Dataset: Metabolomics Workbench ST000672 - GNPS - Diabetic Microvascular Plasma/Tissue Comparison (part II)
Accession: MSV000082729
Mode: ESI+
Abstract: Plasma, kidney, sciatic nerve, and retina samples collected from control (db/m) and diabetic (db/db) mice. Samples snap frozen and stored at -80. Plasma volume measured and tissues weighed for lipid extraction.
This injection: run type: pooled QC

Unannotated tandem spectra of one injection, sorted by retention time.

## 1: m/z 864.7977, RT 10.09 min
tall, over 40%: 864.792 | medium, 10 to 40%: 88.114 | short, up to 10%: 59.064, 549.485, 550.483, 562.488, 576.490, 577.513, 584.469, 591.478, 593.539, 805.583, 847.732, 847.766

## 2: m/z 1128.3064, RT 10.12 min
tall, over 40%: 1128.308 | short, up to 10%: 207.031, 221.083, 281.052, 295.100, 355.070, 429.086, 503.113, 614.619, 1058.895, 1058.936, 1109.957, 1110.969, 1111.289

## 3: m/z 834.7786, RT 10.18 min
tall, over 40%: 535.470, 549.485, 561.486, 563.501, 575.501 | medium, 10 to 40%: 537.485, 547.469, 589.516 | short, up to 10%: 263.237, 521.454, 577.515, 603.531, 817.721, 832.086

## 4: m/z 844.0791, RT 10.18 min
tall, over 40%: 184.073 | medium, 10 to 40%: 537.482, 561.480, 563.500, 659.595 | short, up to 10%: 185.077, 535.471, 535.501, 573.489, 575.501, 589.521, 601.518, 770.724, 841.027

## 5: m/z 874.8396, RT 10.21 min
tall, over 40%: 575.501, 576.506, 577.511, 600.507, 601.513, 603.530, 857.750 | medium, 10 to 40%: 573.488, 574.492, 578.523, 579.525, 599.504, 602.524, 839.742

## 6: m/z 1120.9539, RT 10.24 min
tall, over 40%: 1102.952 | medium, 10 to 40%: 1120.964 | short, up to 10%: 264.269, 602.574, 618.583, 630.617, 658.648, 660.653, 676.659, 940.891

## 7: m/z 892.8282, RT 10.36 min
tall, over 40%: 892.825 | medium, 10 to 40%: 88.113 | short, up to 10%: 59.062, 550.487, 552.509, 575.495, 576.519, 577.518, 578.524, 593.518, 601.502, 791.621, 827.655, 857.746

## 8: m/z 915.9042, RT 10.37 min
tall, over 40%: 611.879, 612.884 | medium, 10 to 40%: 59.064, 610.874, 613.890 | short, up to 10%: 601.514, 602.514, 614.893, 616.537, 617.547, 618.546, 898.801, 912.876

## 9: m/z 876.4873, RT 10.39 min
tall, over 40%: 575.501, 576.505, 577.510, 578.519, 579.523, 602.520, 603.524 | medium, 10 to 40%: 601.517, 604.535, 605.539, 859.763 | short, up to 10%: 841.747, 858.758, 873.992

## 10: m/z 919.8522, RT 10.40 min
tall, over 40%: 614.893, 919.847 | medium, 10 to 40%: 88.114, 613.889, 615.896 | short, up to 10%: 89.117, 612.885, 879.747, 916.913

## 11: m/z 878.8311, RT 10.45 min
tall, over 40%: 578.521, 579.524, 604.537, 605.540 | medium, 10 to 40%: 577.516, 603.532 | short, up to 10%: 575.501, 576.504, 580.529, 581.536, 606.550, 607.553, 861.778, 875.996

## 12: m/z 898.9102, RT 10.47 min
tall, over 40%: 599.501, 601.517 | medium, 10 to 40%: 184.073, 881.750 | short, up to 10%: 339.290, 577.514, 600.503, 603.531, 625.515, 713.646, 863.736, 895.893

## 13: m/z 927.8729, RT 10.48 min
tall, over 40%: 600.505, 602.521, 604.536, 627.532, 628.536, 629.550, 630.551, 910.791 | medium, 10 to 40%: 599.501, 601.517, 603.533, 632.569, 892.780 | short, up to 10%: 626.520

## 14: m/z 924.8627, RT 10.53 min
tall, over 40%: 924.865 | medium, 10 to 40%: 579.538 | short, up to 10%: 88.114, 89.117, 311.253, 577.523, 603.522, 623.499, 625.530, 627.548, 651.538, 855.727, 907.796, 920.847

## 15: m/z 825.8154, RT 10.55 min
tall, over 40%: 551.502, 552.505 | short, up to 10%: 239.237, 523.472, 524.476, 580.533, 752.726

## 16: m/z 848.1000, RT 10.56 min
tall, over 40%: 184.075, 549.494, 551.495, 552.516, 575.510, 576.501, 760.554, 760.578, 761.588 | medium, 10 to 40%: 550.462, 552.558, 662.618, 760.627, 825.803

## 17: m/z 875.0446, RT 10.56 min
tall, over 40%: 575.501, 577.516, 601.516 | medium, 10 to 40%: 184.074, 603.529, 857.755 | short, up to 10%: 185.078, 263.238, 265.251, 573.483, 573.682, 579.533, 689.637, 839.746

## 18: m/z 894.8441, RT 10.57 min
tall, over 40%: 894.839 | medium, 10 to 40%: 88.113, 835.630 | short, up to 10%: 184.072, 577.508, 578.520, 597.477, 599.507, 689.646, 711.629, 829.653, 834.750, 835.594, 877.807

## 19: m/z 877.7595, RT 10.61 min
tall, over 40%: 576.504, 577.515, 578.518, 580.534, 603.531, 604.535 | medium, 10 to 40%: 575.501, 579.531, 606.549, 860.775 | short, up to 10%: 263.237, 265.253, 605.550, 874.999

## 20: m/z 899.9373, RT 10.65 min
tall, over 40%: 600.505, 601.518, 602.521, 882.762 | medium, 10 to 40%: 184.073, 599.503 | short, up to 10%: 603.536, 604.538, 794.698, 864.749, 896.919

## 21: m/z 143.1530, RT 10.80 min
tall, over 40%: 143.155 | medium, 10 to 40%: 59.063, 101.109 | short, up to 10%: 60.047, 60.059, 84.083, 102.093, 125.132

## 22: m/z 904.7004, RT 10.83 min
tall, over 40%: 603.531, 605.546 | medium, 10 to 40%: 575.502, 577.517, 607.561, 631.563, 887.804 | short, up to 10%: 263.236, 265.253, 339.289, 341.305, 601.612, 633.578, 901.941

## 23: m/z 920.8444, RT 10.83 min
tall, over 40%: 920.851 | medium, 10 to 40%: 605.541, 620.569, 621.570 | short, up to 10%: 592.534, 593.544, 603.532, 604.534, 606.547, 607.553, 618.552, 619.561, 632.564, 633.569

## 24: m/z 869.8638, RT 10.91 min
tall, over 40%: 580.536, 581.540, 582.543 | medium, 10 to 40%: 579.533

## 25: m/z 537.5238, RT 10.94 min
tall, over 40%: 537.521 | short, up to 10%: 57.042, 57.074, 71.088, 85.101, 113.136, 146.153, 239.230, 297.291

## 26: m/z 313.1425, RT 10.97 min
tall, over 40%: 91.055, 149.024, 205.086, 313.139 | medium, 10 to 40%: 121.034, 239.090, 296.188 | short, up to 10%: 60.083, 65.044, 149.048, 221.164, 226.167, 253.035, 253.201

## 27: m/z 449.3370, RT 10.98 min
tall, over 40%: 59.064, 449.342 | short, up to 10%: 88.111, 88.116, 89.125, 102.135

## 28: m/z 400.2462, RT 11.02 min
tall, over 40%: 88.114, 400.249 | medium, 10 to 40%: 271.156, 383.272 | short, up to 10%: 102.126, 102.134, 165.093, 267.195, 313.205, 383.294

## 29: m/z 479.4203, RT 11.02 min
tall, over 40%: 88.114 | medium, 10 to 40%: 89.116

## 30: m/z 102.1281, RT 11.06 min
tall, over 40%: 60.049, 60.085, 102.130 | medium, 10 to 40%: 58.069 | short, up to 10%: 53.009, 57.073, 59.900, 72.083, 74.099

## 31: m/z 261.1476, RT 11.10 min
tall, over 40%: 98.975 | medium, 10 to 40%: 88.110, 99.980, 101.008, 140.004, 141.012, 159.005, 159.987, 160.035, 200.058, 201.026, 201.053, 201.104, 244.096

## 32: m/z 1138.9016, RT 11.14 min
tall, over 40%: 502.289, 1138.907 | medium, 10 to 40%: 752.552 | short, up to 10%: 164.007, 339.289, 414.274, 459.250, 503.287, 751.535, 870.626

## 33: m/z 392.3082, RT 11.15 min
tall, over 40%: 149.024, 150.027 | medium, 10 to 40%: 167.034 | short, up to 10%: 57.074, 71.088, 72.091, 113.134, 114.136, 121.029, 122.031, 168.037, 262.153, 279.158, 280.162

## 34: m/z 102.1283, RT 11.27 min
tall, over 40%: 60.048, 102.130 | medium, 10 to 40%: 58.069, 60.085 | short, up to 10%: 53.006, 57.074, 59.899, 72.083, 73.092, 74.099, 84.083

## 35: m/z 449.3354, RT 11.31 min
tall, over 40%: 59.063, 449.339 | short, up to 10%: 58.893, 88.116, 102.128, 366.190, 431.049

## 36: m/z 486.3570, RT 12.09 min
tall, over 40%: 486.353 | medium, 10 to 40%: 88.114 | short, up to 10%: 59.064, 102.129, 132.141, 269.108, 321.203, 321.216, 322.219, 399.240, 456.332, 469.425

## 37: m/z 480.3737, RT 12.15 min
tall, over 40%: 88.113 | medium, 10 to 40%: 89.117, 339.289 | short, up to 10%: 90.119, 102.129, 372.971, 385.002, 393.248, 414.265, 462.302

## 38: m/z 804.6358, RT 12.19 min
tall, over 40%: 689.642 | medium, 10 to 40%: 413.266, 414.269, 804.642 | short, up to 10%: 505.364, 741.441, 787.619

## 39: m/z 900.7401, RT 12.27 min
tall, over 40%: 601.516, 603.532 | medium, 10 to 40%: 184.073, 883.771 | short, up to 10%: 599.502, 602.522, 715.656

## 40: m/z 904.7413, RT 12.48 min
tall, over 40%: 904.743 | medium, 10 to 40%: 603.533, 604.538, 605.545 | short, up to 10%: 577.519, 606.553, 607.559, 622.491, 627.534, 631.562, 817.570, 817.644, 846.683, 887.798

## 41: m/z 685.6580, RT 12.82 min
tall, over 40%: 685.657 | short, up to 10%: 123.116, 295.148, 419.260, 439.378, 440.383, 467.414, 468.411, 496.439, 570.414, 649.114

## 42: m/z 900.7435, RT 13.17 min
tall, over 40%: 601.514, 603.534 | medium, 10 to 40%: 184.073, 883.770 | short, up to 10%: 599.503, 600.508, 602.525, 715.660

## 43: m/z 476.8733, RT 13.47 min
tall, over 40%: 416.843, 416.984, 433.031 | medium, 10 to 40%: 88.114, 263.025, 269.040, 356.927, 459.265, 459.285

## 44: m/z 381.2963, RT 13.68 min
tall, over 40%: 381.299 | medium, 10 to 40%: 88.114, 102.128, 260.959, 280.096, 320.946 | short, up to 10%: 84.083, 103.133, 238.927, 279.094, 280.194, 294.177, 298.179, 362.998

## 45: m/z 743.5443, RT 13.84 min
tall, over 40%: 628.537, 743.545 | medium, 10 to 40%: 726.513 | short, up to 10%: 269.227, 270.232, 287.233, 288.243, 341.304, 342.309, 422.274, 602.522, 627.532, 645.479, 683.406

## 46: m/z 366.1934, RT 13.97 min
tall, over 40%: 88.114, 279.094 | medium, 10 to 40%: 201.045 | short, up to 10%: 181.058, 223.106, 279.178, 282.178, 324.198, 349.298

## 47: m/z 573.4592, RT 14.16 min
tall, over 40%: 573.465 | medium, 10 to 40%: 59.063 | short, up to 10%: 88.111, 102.128, 413.263, 415.287, 453.184, 513.193, 513.204, 513.238, 556.431

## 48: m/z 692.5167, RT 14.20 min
tall, over 40%: 577.518 | medium, 10 to 40%: 692.524 | short, up to 10%: 265.249, 393.244, 414.263, 657.341, 675.503

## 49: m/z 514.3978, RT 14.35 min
tall, over 40%: 88.114, 413.266 | short, up to 10%: 102.129, 116.142, 301.138, 371.167, 431.238

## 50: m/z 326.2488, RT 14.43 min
tall, over 40%: 88.114, 326.245 | medium, 10 to 40%: 265.958, 309.225 | short, up to 10%: 102.127, 107.968, 183.114, 224.113, 225.125, 238.149, 239.140, 239.167, 284.150, 308.208

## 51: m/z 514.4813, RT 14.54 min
tall, over 40%: 88.114, 413.266, 514.483 | short, up to 10%: 102.128, 102.136, 116.145, 132.139, 329.209, 427.246, 479.267, 497.450

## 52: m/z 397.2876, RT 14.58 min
tall, over 40%: 88.114, 102.129, 155.032, 173.042, 276.948, 285.168, 336.974 | medium, 10 to 40%: 232.967, 256.962, 276.923, 310.185, 336.915, 338.969, 339.147

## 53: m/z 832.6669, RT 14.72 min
tall, over 40%: 832.664 | medium, 10 to 40%: 717.673 | short, up to 10%: 184.074, 463.222, 647.593, 659.596, 691.646, 731.590, 745.476, 747.494, 769.470, 769.530, 772.510, 774.542

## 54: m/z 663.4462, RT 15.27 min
tall, over 40%: 663.453 | medium, 10 to 40%: 495.266, 551.327, 576.416, 607.391 | short, up to 10%: 88.113, 102.127, 327.073, 383.142, 439.205, 525.893, 548.468, 562.399, 661.344

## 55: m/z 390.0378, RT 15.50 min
tall, over 40%: 88.114, 355.282 | medium, 10 to 40%: 102.129, 149.028, 276.895, 284.904, 294.915, 329.863, 330.242, 346.019, 355.251, 373.180, 373.294 | short, up to 10%: 373.314

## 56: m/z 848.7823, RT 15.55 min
tall, over 40%: 575.502 | medium, 10 to 40%: 549.486, 551.502, 577.518, 663.621, 761.584 | short, up to 10%: 184.075, 550.485, 574.484, 576.503, 603.533, 662.613, 760.579, 831.746

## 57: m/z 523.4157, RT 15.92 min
tall, over 40%: 132.138 | medium, 10 to 40%: 133.143 | short, up to 10%: 86.098, 87.101, 88.114, 413.262, 436.264, 441.296, 463.075, 463.104, 463.174, 463.194, 463.241, 506.195

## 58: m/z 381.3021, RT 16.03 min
tall, over 40%: 381.298 | medium, 10 to 40%: 88.114, 102.129, 260.958 | short, up to 10%: 103.132, 279.101, 280.099, 280.162, 294.205, 320.928, 320.943, 321.085, 321.136, 362.998

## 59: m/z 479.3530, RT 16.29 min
tall, over 40%: 88.113 | medium, 10 to 40%: 89.117 | short, up to 10%: 413.264

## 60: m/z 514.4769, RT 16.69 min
tall, over 40%: 88.114, 413.261, 514.483 | medium, 10 to 40%: 329.209, 479.279 | short, up to 10%: 102.132, 133.089, 301.128, 344.890, 394.179, 456.189, 479.325, 496.272, 497.382

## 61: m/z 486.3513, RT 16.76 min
tall, over 40%: 486.355 | medium, 10 to 40%: 88.114 | short, up to 10%: 59.065, 102.130, 132.141, 217.967, 269.105, 321.220, 399.243, 401.183, 413.267, 426.042

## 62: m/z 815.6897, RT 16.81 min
tall, over 40%: 815.695 | medium, 10 to 40%: 184.074 | short, up to 10%: 185.077, 339.289, 630.556, 661.609, 728.557, 797.673

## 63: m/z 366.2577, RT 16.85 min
tall, over 40%: 88.114, 279.093 | medium, 10 to 40%: 201.046, 366.262 | short, up to 10%: 102.129, 223.108, 278.206, 282.163, 305.955, 306.158, 314.926, 349.274

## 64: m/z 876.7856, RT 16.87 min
tall, over 40%: 577.519, 876.798 | medium, 10 to 40%: 603.534, 691.647 | short, up to 10%: 265.255, 575.506, 576.505, 578.522, 579.529, 602.519, 605.543, 689.644, 690.657, 859.768

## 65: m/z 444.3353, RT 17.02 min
tall, over 40%: 185.117, 427.303, 427.378, 444.330 | medium, 10 to 40%: 102.128, 315.179, 315.255 | short, up to 10%: 88.114, 121.064, 121.103, 133.086, 139.112, 165.090, 297.242

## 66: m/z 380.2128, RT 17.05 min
tall, over 40%: 102.129, 259.940, 279.094 | medium, 10 to 40%: 88.114, 195.123, 201.046, 301.874, 338.968 | short, up to 10%: 256.969, 285.939, 293.115, 320.007, 338.198, 363.317

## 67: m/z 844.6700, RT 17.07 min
tall, over 40%: 844.676 | medium, 10 to 40%: 184.074, 659.594 | short, up to 10%: 547.465, 573.487, 827.660

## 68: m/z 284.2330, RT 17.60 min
tall, over 40%: 88.114, 284.233 | medium, 10 to 40%: 199.181, 239.148, 267.143 | short, up to 10%: 164.002, 183.110, 197.129, 201.162, 223.999, 224.055, 242.150, 266.184, 267.227

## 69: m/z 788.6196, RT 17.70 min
tall, over 40%: 788.613 | medium, 10 to 40%: 184.073, 603.532 | short, up to 10%: 673.609, 690.651

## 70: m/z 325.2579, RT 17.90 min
tall, over 40%: 88.114, 325.260 | medium, 10 to 40%: 238.154, 242.185 | short, up to 10%: 84.081, 160.939, 196.143, 208.168, 223.108, 224.102, 224.141, 266.184, 280.904, 288.928

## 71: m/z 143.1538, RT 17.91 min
tall, over 40%: 143.155 | medium, 10 to 40%: 59.063, 101.109 | short, up to 10%: 60.048, 83.003, 84.083, 102.093, 125.110

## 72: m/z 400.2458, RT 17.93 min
tall, over 40%: 88.114 | medium, 10 to 40%: 271.154, 383.274, 383.291, 400.250 | short, up to 10%: 74.100, 89.062, 93.076, 133.085, 165.087, 257.967, 277.219, 339.971, 382.295

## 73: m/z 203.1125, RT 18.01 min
tall, over 40%: 83.000, 101.008, 143.055, 203.112 | medium, 10 to 40%: 143.018 | short, up to 10%: 101.951, 102.130, 111.005, 115.057, 123.080, 125.022, 142.035, 151.076, 161.073

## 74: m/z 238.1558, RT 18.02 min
tall, over 40%: 88.114, 238.156 | medium, 10 to 40%: 84.082, 136.922, 154.095, 196.102, 196.143, 221.153 | short, up to 10%: 98.975, 99.980, 113.035, 137.040, 137.111, 155.080

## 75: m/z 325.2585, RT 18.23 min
tall, over 40%: 88.112, 325.262 | medium, 10 to 40%: 127.089, 196.149, 208.168, 220.966, 223.108, 224.105, 242.187, 264.994, 265.162, 280.098, 283.179, 308.255

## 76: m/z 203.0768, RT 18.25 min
tall, over 40%: 82.999, 101.010, 143.055 | medium, 10 to 40%: 143.015 | short, up to 10%: 79.056, 81.075, 119.019, 144.060, 159.983, 162.104, 168.104, 175.111, 185.086, 185.102

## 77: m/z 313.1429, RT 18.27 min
tall, over 40%: 91.056, 149.023 | medium, 10 to 40%: 205.084, 313.142 | short, up to 10%: 59.064, 102.126, 121.027, 212.097, 239.073, 255.176, 271.940, 278.178, 296.187, 296.218

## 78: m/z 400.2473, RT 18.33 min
tall, over 40%: 88.114, 271.156, 383.281, 400.242 | medium, 10 to 40%: 165.087, 257.970, 338.970, 339.970 | short, up to 10%: 74.100, 121.067, 177.113, 256.971, 279.937, 382.319

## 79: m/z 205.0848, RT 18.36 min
tall, over 40%: 84.997, 103.008, 118.086, 143.059, 145.011, 145.053 | medium, 10 to 40%: 128.956, 163.062, 169.965, 177.122, 186.998, 205.088 | short, up to 10%: 103.057, 124.086

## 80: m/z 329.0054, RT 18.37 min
tall, over 40%: 98.986, 174.993, 329.006 | medium, 10 to 40%: 102.129, 176.989, 251.002, 252.999 | short, up to 10%: 88.114, 183.055, 242.147, 269.186, 311.195, 312.141, 312.216

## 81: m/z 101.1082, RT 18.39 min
tall, over 40%: 101.110 | medium, 10 to 40%: 55.058, 56.060, 59.063, 84.091 | short, up to 10%: 54.045, 54.995, 60.047, 60.084, 73.949, 83.000, 83.087

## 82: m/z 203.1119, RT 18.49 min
tall, over 40%: 82.999, 101.009, 143.056, 203.111 | medium, 10 to 40%: 143.018 | short, up to 10%: 84.000, 101.952, 102.094, 111.004, 123.082, 142.972, 161.068, 161.111, 186.108
